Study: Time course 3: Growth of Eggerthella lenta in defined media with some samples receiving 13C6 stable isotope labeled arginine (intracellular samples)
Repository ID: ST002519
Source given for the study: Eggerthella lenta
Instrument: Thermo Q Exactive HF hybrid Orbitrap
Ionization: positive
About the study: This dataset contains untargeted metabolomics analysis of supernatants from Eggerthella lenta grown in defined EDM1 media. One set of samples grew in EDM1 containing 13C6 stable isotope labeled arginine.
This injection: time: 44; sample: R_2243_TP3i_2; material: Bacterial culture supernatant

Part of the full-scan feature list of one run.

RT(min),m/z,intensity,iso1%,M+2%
1.44,313.1439,5.7e4,-,-
1.44,264.2441,4.8e4,-,-
1.44,100.0394,4.5e4,-,-
1.44,415.2119,4.5e4,-,-
1.44,193.1429,4.3e4,-,-
1.44,214.1473,3.8e5,-,-
1.44,209.1383,2.8e5,-,-
1.44,214.1171,1.5e5,-,-
1.44,212.2122,1.3e5,-,-
1.44,140.9668,9.9e4,-,-
1.44,174.0551,8.9e4,-,-
1.44,309.8956,7.3e4,-,-
1.44,241.2282,5.8e4,-,-
1.44,90.0915,5.5e4,-,-
1.45,109.0225,8.2e4,-,-
1.45,540.7247,4.3e4,-,-
1.46,366.7984,8.1e4,-,-
1.46,217.0979,7.8e4,-,-
1.47,100.9321,3.8e5,-,-
1.47,160.1334,1.5e5,-,-
1.47,99.0135,8.9e4,-,-
1.47,331.9165,7.2e4,-,-
1.47,182.9377,6.5e4,-,-
1.47,288.1988,5.4e4,-,-
1.47,218.1538,5.2e4,-,-
1.47,143.0898,4.7e4,-,-
1.47,142.9855,4.5e4,-,-
1.48,304.8920,1.2e5,-,-
1.48,198.1960,8.4e4,-,-
1.48,228.0082,7.9e4,-,-
1.48,165.1125,7.8e4,-,-
1.48,187.9813,6.9e4,-,-
1.48,233.1220,6.4e4,-,-
1.48,505.7500,6.1e4,-,-
1.48,114.9353,4.4e4,-,-
1.49,184.1336,2.4e5,-,-
1.49,182.9725,1.3e5,-,-
1.49,144.0657,1.2e5,-,-
1.49,202.1436,1.1e5,-,-
1.49,175.0869,6.1e4,-,-
1.49,174.1129,4.0e4,-,-
1.50,86.0602,2.1e5,-,-
1.50,141.9898,1.0e5,-,-
1.50,337.1215,8.1e4,-,-
1.50,156.1385,6.5e4,-,-
1.50,161.9736,5.1e4,-,-
1.50,182.0220,4.9e4,-,-
1.51,161.0923,1.4e5,-,-
1.51,104.0707,9.3e4,-,-
1.51,304.9024,7.8e4,-,-
1.51,140.9668,7.4e4,-,-
1.52,196.1550,1.3e5,-,-
1.52,99.9691,7.4e4,-,-
1.52,159.1493,7.3e4,-,-
1.52,173.1285,7.2e4,-,-
1.52,98.0602,6.6e4,-,-
1.52,258.8860,5.4e4,-,-
1.52,171.1856,5.2e4,-,-
1.53,400.8222,7.3e4,-,-
1.53,181.0151,7.1e4,-,-
1.53,228.2322,6.3e4,-,-
1.54,183.0012,8.8e4,-,-
1.54,84.0445,7.1e4,-,-
1.54,99.0918,4.3e4,-,-
1.55,97.0398,1.4e5,-,-
1.55,432.8229,1.2e5,-,-
1.55,220.1703,8.4e4,-,-
1.55,89.1074,7.3e4,-,-
1.55,214.0506,7.2e4,-,-
1.55,182.9690,7.2e4,-,-
1.55,201.9763,5.2e4,-,-
1.55,236.2129,4.5e4,-,-
1.55,264.2441,4.5e4,-,-
1.55,144.9889,1.8e5,-,-
1.55,213.2079,1.1e5,-,-
1.55,357.3477,8.8e4,-,-
1.55,197.1672,8.2e4,-,-
1.55,77.9989,6.5e4,-,-
1.55,217.0978,5.5e4,-,-
1.55,232.1137,4.9e4,-,-
1.55,180.1383,4.5e4,-,-
1.55,219.0484,4.5e4,-,-
1.55,139.9925,4.1e4,-,-
1.55,151.1314,3.9e4,-,-
1.56,214.9774,9.6e4,-,-
1.56,270.0422,7.9e4,-,-
1.56,298.8933,5.2e4,-,-
1.57,144.9768,1.3e5,-,-
1.57,214.1197,1.1e5,-,-
1.57,214.0559,9.4e4,-,-
1.57,199.1443,8.6e4,-,-
1.57,76.0394,7.0e4,-,-
1.57,144.9502,5.3e4,-,-
1.57,168.9198,4.4e4,-,-
1.58,198.1492,4.2e5,16,-
1.58,272.2950,2.6e5,-,-
1.58,226.0124,1.7e5,-,-
1.58,224.9885,1.2e5,-,-
1.58,99.9692,8.8e4,-,-
1.58,90.5071,8.6e4,-,-
1.58,127.9677,8.4e4,-,-
1.58,105.0700,7.5e4,-,-
1.58,218.1537,6.4e4,-,-
1.58,125.0905,5.4e4,-,-
1.58,80.0496,4.5e4,-,-
1.59,144.9883,2.9e5,-,-
1.59,341.9242,1.9e5,-,-
1.59,143.9811,1.1e5,-,-
1.59,197.1682,8.6e4,-,-
1.59,127.1231,5.7e4,-,-
1.59,123.0806,4.6e4,-,-
1.59,214.2110,4.4e4,-,-
1.59,127.9754,4.3e4,-,-
1.59,132.1148,4.1e4,-,-
1.60,196.1805,2.3e5,-,-
1.60,183.9853,2.1e5,-,-
1.60,136.1124,2.1e5,-,-
1.60,326.3783,1.5e5,-,-
1.60,153.0912,1.4e5,-,-
1.60,143.0817,1.3e5,-,-
1.60,143.1262,7.3e4,-,-
1.60,228.1052,6.5e4,-,-
1.60,145.0975,5.1e4,-,-
1.61,233.1864,5.9e5,-,-
1.61,283.0744,2.4e5,-,-
1.61,129.9588,2.3e5,-,-
1.61,152.1073,1.4e5,-,-
1.61,107.0856,1.0e5,-,-
1.61,125.0963,9.9e4,-,-
1.61,99.0554,5.5e4,-,-
1.61,181.0151,5.4e4,-,-
1.62,354.9324,1.5e5,-,-
1.62,99.0138,1.2e5,-,-
1.62,182.9977,1.2e5,-,-
1.62,198.1743,1.1e5,-,-
1.62,408.7879,1.1e5,-,-
1.62,198.1961,9.1e4,-,-
1.62,131.1626,6.8e4,-,-
1.62,98.0136,5.5e4,-,-
1.62,220.1329,5.0e4,-,-
1.62,505.7497,4.8e4,-,-
1.62,176.1438,4.4e4,-,-
1.62,95.0857,4.2e4,-,-
1.63,302.2694,3.6e5,20,-
1.63,214.1447,3.1e5,-,-
1.63,198.1769,2.6e5,-,-
1.63,328.8927,1.0e5,-,-
1.63,388.3424,6.9e4,-,-
1.63,217.0980,6.9e4,-,-
1.63,98.0602,6.5e4,-,-
1.63,194.1595,5.4e4,-,-
1.63,237.1960,5.3e4,-,-
1.63,223.0544,4.9e4,-,-
1.63,187.1518,4.1e4,-,-
1.64,240.1810,4.7e5,-,-
1.64,212.1494,3.8e5,-,-
1.64,133.0862,1.4e5,-,-
1.64,89.0710,1.2e5,-,-
1.64,110.0602,1.1e5,-,-
1.64,199.0010,4.2e4,-,-
1.65,360.3625,9.0e4,-,-
1.65,277.8605,5.2e4,-,-
1.66,270.3159,4.8e5,22,-
1.66,97.9652,6.6e4,-,-
1.66,219.0483,5.8e4,-,-
1.66,183.9622,5.5e4,-,-
1.67,206.9950,2.5e5,-,-
1.67,215.1051,1.2e5,-,-
1.67,200.1917,1.1e5,-,-
1.67,316.3212,7.2e4,-,-
1.67,241.1842,6.2e4,-,-
1.67,136.0218,6.1e4,-,-
1.67,214.3106,4.4e4,-,-
1.68,332.3313,5.8e5,27,-
1.68,168.1233,4.9e5,-,-
1.68,89.0598,2.4e5,-,-
1.68,167.0897,6.6e4,-,-
1.68,104.9591,4.8e4,-,-
1.68,164.1072,4.4e4,-,-
1.69,196.1555,3.9e5,-,-
1.69,214.1158,1.7e5,-,-
1.69,87.0041,9.5e4,-,-
1.69,108.5176,8.5e4,-,-
1.69,173.0789,6.5e4,-,-
1.69,144.9931,5.7e4,-,-
1.70,214.1122,2.8e5,-,-
1.70,214.1514,9.4e4,-,-
1.70,76.0394,6.9e4,-,-
1.70,133.9271,6.1e4,-,-
1.70,165.1390,6.1e4,-,-
1.70,228.0082,5.9e4,-,-
1.70,111.0555,5.3e4,-,-
1.70,137.1076,4.7e4,-,-
1.71,184.0969,3.8e5,-,-
1.71,99.9692,1.0e5,-,-
1.71,152.0708,9.8e4,-,-
1.71,200.1279,8.9e4,-,-
1.71,99.0137,8.6e4,-,-
1.71,258.8862,6.8e4,-,-
1.71,99.9481,6.3e4,-,-
